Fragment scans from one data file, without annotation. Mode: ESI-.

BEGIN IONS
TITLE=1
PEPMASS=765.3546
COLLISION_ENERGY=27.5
88.9880 100
60.9930 20
89.0244 14
88.0040 3
END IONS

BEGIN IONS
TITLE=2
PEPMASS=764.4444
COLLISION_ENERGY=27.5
61.9883 100
80.9652 33
701.4479 31
255.2330 26
183.1390 16
225.0074 10
94.9810 8
702.4486 7
164.9864 6
79.9573 5
165.1283 3
71.0137 3
78.9861 3
148.9911 3
END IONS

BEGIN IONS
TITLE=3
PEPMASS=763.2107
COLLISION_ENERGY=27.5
88.9880 100
614.2012 34
60.9931 19
615.2061 16
457.1866 10
528.1642 9
512.1331 8
583.1841 8
527.1542 6
511.1611 6
646.1905 6
526.1504 5
61.9882 5
560.1544 5
END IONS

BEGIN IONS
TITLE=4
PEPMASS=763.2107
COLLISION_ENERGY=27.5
88.9880 100
614.2012 34
60.9931 19
615.2061 16
457.1866 10
528.1642 9
512.1331 8
583.1841 8
527.1542 6
511.1611 6
646.1905 6
526.1504 5
61.9882 5
560.1544 5
END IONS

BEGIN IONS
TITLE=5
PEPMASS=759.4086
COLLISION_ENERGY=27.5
61.9883 100
277.2173 86
209.1180 38
759.4095 21
227.1293 15
253.0916 11
278.2197 9
559.7832 9
260.1377 9
179.9272 8
441.3235 8
104.0763 7
112.0547 7
END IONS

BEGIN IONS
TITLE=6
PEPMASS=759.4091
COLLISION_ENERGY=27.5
61.9883 100
209.1180 85
277.2168 76
227.1291 20
759.4034 16
263.0921 11
219.1034 9
237.1119 9
253.0939 8
631.6514 8
628.7339 8
210.1205 7
429.7562 7
79.9574 7
END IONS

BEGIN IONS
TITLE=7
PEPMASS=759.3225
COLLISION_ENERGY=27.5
175.0399 100
381.0823 21
183.1388 20
227.1287 19
337.0927 19
133.0297 7
176.0434 6
165.1279 5
147.0451 4
59.0138 3
199.0399 3
131.0503 2
219.0298 2
338.0973 2
END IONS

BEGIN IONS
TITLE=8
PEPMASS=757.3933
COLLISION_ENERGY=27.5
61.9883 100
75.0088 94
277.2165 65
233.0454 55
71.0498 51
757.3971 34
143.9684 29
335.3348 29
635.8523 29
617.4390 29
248.9932 27
66.9730 26
END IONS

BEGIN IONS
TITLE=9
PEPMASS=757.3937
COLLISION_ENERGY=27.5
61.9882 100
225.1127 87
277.2171 60
278.2219 47
721.4112 46
225.1455 41
579.4758 41
449.8940 39
END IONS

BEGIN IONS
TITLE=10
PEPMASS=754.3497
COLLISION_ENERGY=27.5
61.9883 100
END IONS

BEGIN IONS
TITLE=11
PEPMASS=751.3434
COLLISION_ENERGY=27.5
96.9601 100
78.9591 7
79.9574 4
61.9883 2
END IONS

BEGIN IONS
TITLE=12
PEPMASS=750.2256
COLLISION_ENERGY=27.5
61.9883 100
59.0138 4
617.2036 2
END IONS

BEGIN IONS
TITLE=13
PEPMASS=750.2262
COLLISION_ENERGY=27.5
61.9883 100
96.9601 2
END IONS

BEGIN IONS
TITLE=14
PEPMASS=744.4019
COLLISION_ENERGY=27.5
61.9883 100
END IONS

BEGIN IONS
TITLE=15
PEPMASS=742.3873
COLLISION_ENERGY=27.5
61.9883 100
END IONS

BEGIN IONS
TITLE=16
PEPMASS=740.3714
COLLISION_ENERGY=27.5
61.9883 100
END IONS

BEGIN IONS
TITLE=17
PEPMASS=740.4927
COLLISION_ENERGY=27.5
61.9883 100
END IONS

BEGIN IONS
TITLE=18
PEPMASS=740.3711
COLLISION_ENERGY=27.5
61.9883 100
END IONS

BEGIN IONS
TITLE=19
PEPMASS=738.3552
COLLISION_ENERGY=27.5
61.9883 100
END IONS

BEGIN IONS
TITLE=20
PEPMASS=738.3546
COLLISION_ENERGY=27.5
61.9883 100
END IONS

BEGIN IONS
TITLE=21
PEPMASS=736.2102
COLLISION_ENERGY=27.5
673.2151 100
541.2088 40
61.9882 33
582.1757 24
674.2211 23
558.1760 17
467.1713 14
641.1902 12
526.1894 11
542.2120 10
597.1967 9
537.1797 9
523.1619 7
481.1873 7
END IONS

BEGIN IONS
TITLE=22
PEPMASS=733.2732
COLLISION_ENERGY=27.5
59.0138 100
600.2228 39
733.2725 27
601.2256 9
632.2128 6
512.1705 4
498.1553 3
673.2446 3
61.9883 2
END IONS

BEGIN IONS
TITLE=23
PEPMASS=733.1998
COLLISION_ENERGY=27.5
643.2042 100
644.2075 29
88.9880 13
511.1599 10
61.9882 5
510.1529 5
538.1481 4
544.1920 4
60.9930 3
527.1583 2
496.1301 2
508.1749 2
567.1827 2
59.0137 2
END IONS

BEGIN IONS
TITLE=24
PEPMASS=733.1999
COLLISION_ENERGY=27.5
643.2039 100
644.2064 28
88.9880 12
511.1589 9
60.9930 4
544.1670 4
496.1412 4
508.1743 4
510.1554 4
512.1639 4
571.1826 4
497.1453 3
540.1643 3
523.1992 2
END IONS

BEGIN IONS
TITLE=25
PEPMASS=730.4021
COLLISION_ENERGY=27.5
61.9883 100
END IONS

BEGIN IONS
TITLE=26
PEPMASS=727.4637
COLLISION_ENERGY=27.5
281.2485 100
727.4637 68
183.1389 57
165.1283 8
282.2516 7
253.0925 5
59.0139 5
101.0244 4
71.0137 4
227.1285 3
209.1180 3
235.0820 3
184.1423 2
113.0244 2
END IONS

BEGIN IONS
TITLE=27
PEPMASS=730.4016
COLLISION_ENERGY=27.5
61.9883 100
END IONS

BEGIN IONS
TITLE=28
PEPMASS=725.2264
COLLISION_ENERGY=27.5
99.9258 100
115.9208 66
116.9285 61
725.2261 41
159.0451 22
203.0349 13
503.1750 13
689.2026 12
173.0237 10
242.9749 10
169.9312 9
504.1829 8
141.9363 7
277.2169 7
END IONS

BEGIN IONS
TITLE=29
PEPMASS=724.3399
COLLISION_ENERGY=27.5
61.9883 100
59.0137 3
END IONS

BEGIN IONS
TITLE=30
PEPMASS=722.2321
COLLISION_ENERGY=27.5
659.2365 100
61.9883 26
660.2390 24
555.1896 9
512.1697 8
277.2173 7
225.1131 6
662.2398 6
209.1184 4
528.1609 4
536.1734 3
496.1750 3
513.1722 3
627.2147 3
END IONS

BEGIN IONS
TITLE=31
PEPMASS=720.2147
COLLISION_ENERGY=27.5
61.9883 100
720.2213 2
END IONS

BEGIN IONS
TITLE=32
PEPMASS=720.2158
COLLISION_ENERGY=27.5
61.9883 100
59.0138 2
END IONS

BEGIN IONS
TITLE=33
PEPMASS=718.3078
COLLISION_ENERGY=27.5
61.9883 100
END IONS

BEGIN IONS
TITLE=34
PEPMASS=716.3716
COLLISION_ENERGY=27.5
61.9883 100
END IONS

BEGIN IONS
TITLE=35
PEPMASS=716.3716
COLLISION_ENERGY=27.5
61.9883 100
END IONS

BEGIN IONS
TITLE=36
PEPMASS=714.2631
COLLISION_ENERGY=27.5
61.9883 100
END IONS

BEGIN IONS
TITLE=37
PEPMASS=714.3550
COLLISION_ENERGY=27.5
61.9883 100
END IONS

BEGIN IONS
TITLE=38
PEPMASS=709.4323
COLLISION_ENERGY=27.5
59.0138 100
409.2741 4
391.2650 4
END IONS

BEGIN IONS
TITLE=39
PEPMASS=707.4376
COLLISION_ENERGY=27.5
211.1338 100
277.2170 61
253.0926 7
183.1391 6
212.1372 5
278.2207 5
447.2231 4
59.0137 2
71.0137 2
END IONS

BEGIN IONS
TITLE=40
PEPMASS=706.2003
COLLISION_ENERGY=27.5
643.2045 100
644.2074 22
61.9883 10
511.1599 8
646.2076 5
508.1729 4
510.1516 4
512.1638 3
544.1655 3
496.1350 3
538.1502 3
523.1979 2
571.1809 2
497.1461 2
END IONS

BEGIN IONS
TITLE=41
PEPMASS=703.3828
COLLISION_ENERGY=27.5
61.9883 100
591.2588 99
623.2833 81
277.2187 56
171.1026 47
488.6755 37
132.9103 37
130.8394 36
62.9787 34
END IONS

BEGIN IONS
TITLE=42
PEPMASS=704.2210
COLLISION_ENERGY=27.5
61.9883 100
59.0138 2
END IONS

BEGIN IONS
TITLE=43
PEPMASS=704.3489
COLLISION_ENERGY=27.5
61.9883 100
END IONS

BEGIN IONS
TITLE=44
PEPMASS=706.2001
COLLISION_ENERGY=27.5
643.2043 100
644.2070 26
61.9883 11
511.1606 10
510.1547 7
538.1494 5
496.1358 4
646.2061 3
544.2084 2
512.1679 2
583.1829 2
508.1746 2
END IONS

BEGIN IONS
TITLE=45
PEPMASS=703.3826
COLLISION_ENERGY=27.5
69.9098 100
61.9882 77
591.2608 55
623.2837 42
277.2176 41
69.9133 36
171.1030 35
487.5703 25
161.8524 24
105.8771 22
END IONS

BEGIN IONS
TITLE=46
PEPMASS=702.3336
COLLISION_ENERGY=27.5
61.9883 100
END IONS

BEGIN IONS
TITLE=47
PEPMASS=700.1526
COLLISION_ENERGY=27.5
61.9883 100
59.0138 6
END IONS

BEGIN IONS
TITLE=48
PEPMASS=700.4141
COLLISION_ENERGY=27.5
61.9883 100
END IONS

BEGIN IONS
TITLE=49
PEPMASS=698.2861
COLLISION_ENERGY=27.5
61.9883 100
59.0137 3
END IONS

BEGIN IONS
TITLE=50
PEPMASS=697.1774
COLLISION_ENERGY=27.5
59.0138 100
121.0295 2
END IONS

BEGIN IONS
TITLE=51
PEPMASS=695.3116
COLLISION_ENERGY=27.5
59.0138 100
695.3111 53
78.9590 14
END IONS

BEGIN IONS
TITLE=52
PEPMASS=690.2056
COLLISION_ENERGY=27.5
627.2097 100
551.1935 28
628.2114 24
88.9881 17
495.1679 11
61.9883 9
552.1970 7
481.1498 5
630.2085 5
595.1838 4
88.0041 4
554.1897 4
60.9931 3
540.1672 3
END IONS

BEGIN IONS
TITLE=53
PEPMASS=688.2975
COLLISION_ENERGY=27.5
61.9883 100
END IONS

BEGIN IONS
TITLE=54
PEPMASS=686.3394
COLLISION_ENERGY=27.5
61.9883 100
END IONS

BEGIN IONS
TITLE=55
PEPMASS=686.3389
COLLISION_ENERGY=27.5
61.9883 100
593.2413 4
END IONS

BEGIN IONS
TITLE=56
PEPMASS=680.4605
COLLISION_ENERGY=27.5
61.9883 100
END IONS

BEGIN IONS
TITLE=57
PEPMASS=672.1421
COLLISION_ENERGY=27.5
609.1462 100
300.0276 77
271.0248 38
301.0347 28
255.0301 20
610.1493 14
151.0040 9
243.0294 8
178.9992 3
272.0285 3
END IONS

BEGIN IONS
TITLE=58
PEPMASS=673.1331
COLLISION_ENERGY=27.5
59.0138 100
61.9883 83
171.1024 76
209.1191 67
211.1349 47
121.0297 46
71.0136 41
137.8561 37
265.1581 29
END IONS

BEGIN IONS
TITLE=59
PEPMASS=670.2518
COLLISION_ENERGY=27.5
61.9883 100
69.9312 2
END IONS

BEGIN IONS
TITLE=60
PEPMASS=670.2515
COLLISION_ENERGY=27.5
61.9883 100
343.0601 3
418.3776 3
383.3260 3
194.7902 3
513.2056 3
62.9890 2
END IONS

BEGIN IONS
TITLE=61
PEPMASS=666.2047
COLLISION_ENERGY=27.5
201.0193 100
61.9883 27
202.0230 6
59.0139 4
117.0348 4
173.0245 3
145.0293 2
163.0404 2
END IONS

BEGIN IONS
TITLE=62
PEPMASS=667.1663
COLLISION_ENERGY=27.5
59.0138 100
END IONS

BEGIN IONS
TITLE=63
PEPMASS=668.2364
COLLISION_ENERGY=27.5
61.9883 100
171.1029 7
277.2172 6
278.2207 2
END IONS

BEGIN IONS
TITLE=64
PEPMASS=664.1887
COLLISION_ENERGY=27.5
201.0194 100
61.9883 37
117.0348 5
202.0227 5
173.0246 3
59.0139 3
145.0297 2
163.0404 2
END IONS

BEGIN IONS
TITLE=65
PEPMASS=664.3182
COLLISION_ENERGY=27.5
61.9883 100
END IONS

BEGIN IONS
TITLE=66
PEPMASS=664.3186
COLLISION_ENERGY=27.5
61.9883 100
END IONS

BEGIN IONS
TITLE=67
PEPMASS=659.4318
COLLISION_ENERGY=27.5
59.0138 100
END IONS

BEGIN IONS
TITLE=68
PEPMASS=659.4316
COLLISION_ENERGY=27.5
59.0138 100
255.2327 7
423.2520 5
END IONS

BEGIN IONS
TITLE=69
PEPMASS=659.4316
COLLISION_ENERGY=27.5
59.0138 100
61.9881 4
255.2324 4
121.0294 3
423.2511 3
END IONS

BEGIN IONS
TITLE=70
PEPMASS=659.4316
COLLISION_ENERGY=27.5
59.0138 100
255.2326 4
END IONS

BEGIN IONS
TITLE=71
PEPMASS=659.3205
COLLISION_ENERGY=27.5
577.2684 100
80.9653 47
255.2330 18
599.1779 16
423.2513 13
78.9591 11
225.0072 11
94.9811 10
578.2745 10
79.9575 9
164.9859 7
71.0136 7
299.0453 7
148.9927 6
END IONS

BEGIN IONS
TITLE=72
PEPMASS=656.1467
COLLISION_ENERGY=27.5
593.1508 100
285.0403 68
284.0326 53
255.0297 34
61.9882 24
227.0350 20
594.1526 17
82.0414 6
229.0510 6
257.0454 6
286.0436 4
256.0352 4
135.0449 2
187.0394 2
END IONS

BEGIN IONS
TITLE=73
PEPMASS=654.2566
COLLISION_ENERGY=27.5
61.9883 100
END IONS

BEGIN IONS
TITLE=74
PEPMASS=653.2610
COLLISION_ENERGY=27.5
559.2336 100
591.2603 94
61.9883 42
603.2255 40
527.2100 34
635.2530 33
653.2587 32
577.2516 31
272.8268 29
571.5731 28
285.9077 26
239.2267 25
470.5045 24
455.8998 24
END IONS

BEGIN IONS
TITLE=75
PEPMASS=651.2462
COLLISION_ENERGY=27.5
592.2325 100
490.1648 21
593.2369 17
433.2040 13
651.2450 5
505.1888 4
491.1641 3
607.2590 2
433.2580 2
575.2302 2
475.1403 2
END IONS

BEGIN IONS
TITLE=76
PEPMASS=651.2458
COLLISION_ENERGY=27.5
564.2382 100
619.2191 80
461.2357 55
576.2020 55
505.2245 33
446.2094 21
565.2409 17
488.2219 15
620.2237 14
519.2395 13
577.2023 12
445.2003 11
479.2444 10
473.1970 8
END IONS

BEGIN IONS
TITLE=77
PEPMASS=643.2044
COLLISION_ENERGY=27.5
643.2040 100
511.1620 52
571.1823 20
570.1754 16
599.2137 11
512.1664 11
567.1848 11
523.1979 10
496.1378 7
61.9881 5
497.1840 5
481.1155 4
611.1765 4
572.1847 4
END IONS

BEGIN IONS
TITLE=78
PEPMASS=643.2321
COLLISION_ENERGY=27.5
531.2396 100
487.2500 99
472.2266 40
563.2615 26
607.2559 24
575.2333 17
488.2518 17
502.1994 14
460.2267 13
473.2349 9
175.9003 9
152.2005 8
END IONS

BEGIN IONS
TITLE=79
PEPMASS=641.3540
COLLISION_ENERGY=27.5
211.1338 100
183.1391 7
309.2067 6
212.1371 5
447.2232 5
253.0928 5
97.0294 4
END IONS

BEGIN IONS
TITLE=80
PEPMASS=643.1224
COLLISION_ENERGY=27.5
61.9882 100
211.1342 88
84.0740 45
156.8723 44
END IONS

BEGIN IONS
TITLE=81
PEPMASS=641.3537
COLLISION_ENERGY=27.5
211.1338 100
183.1389 6
212.1374 5
253.0929 5
447.2233 4
END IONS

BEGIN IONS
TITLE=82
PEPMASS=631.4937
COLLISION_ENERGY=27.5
277.2168 100
278.2204 8
61.9882 5
71.5008 4
71.5045 3
65.5387 3
276.4344 3
165.6628 3
82.6453 2
END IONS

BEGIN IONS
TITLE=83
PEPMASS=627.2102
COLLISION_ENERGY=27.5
627.2099 100
551.1941 46
495.1678 18
481.1499 11
595.1828 10
552.1965 8
540.1692 4
452.1494 4
572.1575 3
536.1711 3
496.1722 3
508.1833 2
535.1642 2
586.1705 2
END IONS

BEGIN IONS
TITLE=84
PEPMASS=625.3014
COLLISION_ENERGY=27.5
159.0451 100
203.0349 45
130.0424 12
149.0610 5
277.2169 5
291.2328 4
160.0488 3
103.0552 3
END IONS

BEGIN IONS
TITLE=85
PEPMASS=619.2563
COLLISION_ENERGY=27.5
459.1823 100
533.2193 97
619.2558 80
518.1959 45
473.1979 13
534.2225 12
416.1645 12
460.1869 10
474.2030 8
532.2128 8
61.9882 7
587.2288 6
519.1987 5
146.9655 4
END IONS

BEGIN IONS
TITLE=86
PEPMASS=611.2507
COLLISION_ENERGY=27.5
491.2450 100
449.2343 40
473.2342 36
464.2314 31
567.2609 25
523.2698 18
505.2634 15
535.2324 15
434.2084 12
78.9590 10
492.2464 9
255.2330 9
476.2200 8
422.2229 8
END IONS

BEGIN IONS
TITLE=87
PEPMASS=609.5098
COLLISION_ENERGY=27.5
533.2460 100
489.2566 92
474.2343 26
565.2725 23
462.2357 22
488.2527 19
477.2556 19
504.2057 18
473.2273 17
487.2491 16
532.2429 15
476.2147 14
550.2494 14
433.2314 12
END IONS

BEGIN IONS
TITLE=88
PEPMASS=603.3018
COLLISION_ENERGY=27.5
89.0244 100
88.9880 59
88.0040 11
60.9930 8
87.0087 5
88.0404 3
END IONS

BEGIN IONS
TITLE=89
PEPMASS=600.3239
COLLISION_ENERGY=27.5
61.9883 100
59.0138 3
END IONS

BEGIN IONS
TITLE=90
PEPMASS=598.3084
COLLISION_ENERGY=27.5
61.9883 100
59.0138 2
END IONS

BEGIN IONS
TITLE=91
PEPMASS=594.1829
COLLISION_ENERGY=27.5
61.9883 100
175.0397 3
END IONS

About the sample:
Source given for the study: Ficus carica
Acquired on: Q Exactive
Study: Reference metabolome of Ficus carica, several tissues, redundant spectra removed
